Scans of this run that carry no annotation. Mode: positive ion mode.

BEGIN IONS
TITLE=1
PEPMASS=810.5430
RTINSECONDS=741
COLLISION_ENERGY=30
184.0733 100
86.0963 3
162.9558 2
124.9997 1
751.4648 1
END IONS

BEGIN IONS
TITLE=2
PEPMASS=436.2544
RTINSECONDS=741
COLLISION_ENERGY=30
54.3062 100
294.4763 97
105.1997 96
159.8340 95
228.8039 91
61.5527 88
56.8745 87
125.6672 86
END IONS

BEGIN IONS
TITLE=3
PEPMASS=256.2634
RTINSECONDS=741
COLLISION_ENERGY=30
256.2625 100
125.2195 22
159.7534 20
150.2897 20
197.1544 19
END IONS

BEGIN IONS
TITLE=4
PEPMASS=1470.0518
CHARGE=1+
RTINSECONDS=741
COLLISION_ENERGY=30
613.5225 100
877.9304 57
1374.1461 56
537.6615 52
END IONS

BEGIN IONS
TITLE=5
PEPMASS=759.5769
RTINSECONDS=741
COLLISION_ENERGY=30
184.0732 100
590.5250 4
125.0015 2
86.0960 2
170.0571 2
END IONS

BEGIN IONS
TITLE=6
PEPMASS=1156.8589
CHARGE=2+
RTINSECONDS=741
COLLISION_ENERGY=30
184.0736 100
569.3166 38
306.7229 34
250.3426 33
END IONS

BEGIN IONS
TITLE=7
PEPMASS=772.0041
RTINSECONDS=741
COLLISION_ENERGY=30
184.0734 100
86.0963 2
124.9997 1
END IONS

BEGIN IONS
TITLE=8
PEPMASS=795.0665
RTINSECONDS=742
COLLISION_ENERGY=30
146.9817 100
611.5009 48
735.4929 26
589.5189 26
86.0963 23
612.5040 21
736.4964 13
590.5222 10
95.0854 4
467.2520 3
135.1165 2
184.0735 2
109.1009 2
265.2538 2
147.9848 2
121.1006 2
97.1008 2
453.2385 2
149.1329 1
END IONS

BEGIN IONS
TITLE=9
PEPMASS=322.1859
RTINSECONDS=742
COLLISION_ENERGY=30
173.1988 100
118.2049 89
66.6729 85
61.8658 84
175.1285 82
208.5340 73
128.3530 72
END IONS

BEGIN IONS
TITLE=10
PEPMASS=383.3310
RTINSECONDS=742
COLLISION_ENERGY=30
383.3333 100
363.6783 22
273.8824 21
167.1092 17
291.9573 17
END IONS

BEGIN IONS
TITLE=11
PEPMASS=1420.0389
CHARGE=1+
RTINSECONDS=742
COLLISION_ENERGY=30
563.5086 100
575.5019 97
157.4257 34
217.7573 30
END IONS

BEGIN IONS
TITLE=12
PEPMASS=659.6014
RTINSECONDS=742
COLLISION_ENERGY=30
89.0594 100
305.8843 99
113.4176 98
133.0848 98
161.7452 97
207.3607 97
END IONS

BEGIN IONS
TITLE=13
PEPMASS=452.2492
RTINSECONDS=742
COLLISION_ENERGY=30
89.0596 100
127.5105 76
94.5966 73
374.8069 69
206.7096 68
74.9956 68
163.4626 68
END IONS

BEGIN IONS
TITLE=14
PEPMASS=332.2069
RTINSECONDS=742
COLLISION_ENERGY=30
284.9743 100
223.6121 94
71.5775 86
244.7204 85
158.3566 84
53.6553 83
226.3887 78
END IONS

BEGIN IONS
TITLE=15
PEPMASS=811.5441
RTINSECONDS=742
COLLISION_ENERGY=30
184.0732 100
185.0764 9
86.0964 4
124.9997 2
162.9558 1
752.4686 1
END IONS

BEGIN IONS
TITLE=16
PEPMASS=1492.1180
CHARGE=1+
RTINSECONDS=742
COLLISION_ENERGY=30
184.0732 100
185.0768 19
186.0764 9
1010.5557 9
474.7380 8
184.8877 8
END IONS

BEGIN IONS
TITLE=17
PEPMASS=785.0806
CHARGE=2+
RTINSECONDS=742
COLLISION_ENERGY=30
184.0732 100
185.0764 5
612.5005 1
END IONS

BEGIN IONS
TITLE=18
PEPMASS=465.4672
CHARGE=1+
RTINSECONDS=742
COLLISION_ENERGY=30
57.0698 100
69.0699 82
83.0853 76
208.9202 69
111.1168 66
71.0855 66
75.9470 56
185.0087 56
331.8531 53
END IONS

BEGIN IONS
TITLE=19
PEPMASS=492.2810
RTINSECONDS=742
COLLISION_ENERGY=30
101.8158 100
66.1758 98
153.9073 93
259.2865 85
135.9441 84
END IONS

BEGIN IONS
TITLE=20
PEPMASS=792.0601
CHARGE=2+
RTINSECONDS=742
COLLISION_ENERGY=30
504.3461 100
490.3292 67
810.5366 58
811.5277 34
505.3514 31
184.0738 30
589.5189 30
440.3121 23
839.7626 22
243.6607 22
398.4060 21
156.3390 20
END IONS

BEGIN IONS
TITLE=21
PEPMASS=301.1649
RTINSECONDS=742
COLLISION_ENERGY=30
70.3158 100
145.2731 87
94.6173 86
66.2914 83
64.2615 81
53.8577 75
END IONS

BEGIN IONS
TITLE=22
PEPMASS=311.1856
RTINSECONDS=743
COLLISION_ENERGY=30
169.3368 100
143.2379 99
257.8802 90
57.8454 90
72.6655 84
61.1555 83
57.9344 82
120.0146 81
END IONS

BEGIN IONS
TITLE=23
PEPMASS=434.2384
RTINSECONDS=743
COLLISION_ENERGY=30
84.4223 100
81.6102 95
245.2675 92
69.6492 91
133.0385 87
269.1351 84
93.7030 84
63.8094 82
265.6979 82
112.3055 82
80.3494 82
106.2737 80
END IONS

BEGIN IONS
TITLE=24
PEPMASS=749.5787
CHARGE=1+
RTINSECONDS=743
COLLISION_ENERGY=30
361.2745 100
184.0739 70
485.0601 62
336.9039 62
342.3260 61
END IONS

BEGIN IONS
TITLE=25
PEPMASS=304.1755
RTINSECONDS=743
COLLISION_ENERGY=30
208.9132 100
139.0122 83
227.1995 74
253.7580 70
END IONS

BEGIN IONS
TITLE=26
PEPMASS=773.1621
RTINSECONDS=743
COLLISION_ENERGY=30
184.0734 100
185.0766 5
86.0963 3
124.9997 1
END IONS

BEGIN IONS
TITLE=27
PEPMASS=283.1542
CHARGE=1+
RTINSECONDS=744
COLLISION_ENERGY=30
102.0505 100
101.1452 96
69.7032 96
117.1106 93
96.0228 90
81.5239 87
END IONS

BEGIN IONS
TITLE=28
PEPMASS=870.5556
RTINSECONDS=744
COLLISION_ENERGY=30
870.5504 100
490.3309 82
602.3066 66
810.5309 65
776.3398 58
273.2302 57
500.1726 55
287.0728 51
END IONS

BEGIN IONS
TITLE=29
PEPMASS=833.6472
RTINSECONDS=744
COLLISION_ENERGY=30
184.0732 100
185.0774 7
590.5134 4
166.0002 3
END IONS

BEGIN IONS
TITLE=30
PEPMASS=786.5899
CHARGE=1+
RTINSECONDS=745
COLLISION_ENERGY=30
184.0732 100
185.0760 20
186.0784 6
86.0962 5
390.8407 3
230.9080 2
427.3471 2
END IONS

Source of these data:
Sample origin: Caenorhabditis elegans
Instrument: Thermo Orbitrap ID-X Tribrid
Sample: genotype: wild type; method: positive mode lipidomics, C18; time: day 1 adult; material: whole worms (day 1 adults); medium: NGM plates with OP50, 51 mM NaCl; chromatography: Reversed phase; Thermo Accucore Vanquish C18+ UHPLC (100 x 2.1mm, 1.5um)
Data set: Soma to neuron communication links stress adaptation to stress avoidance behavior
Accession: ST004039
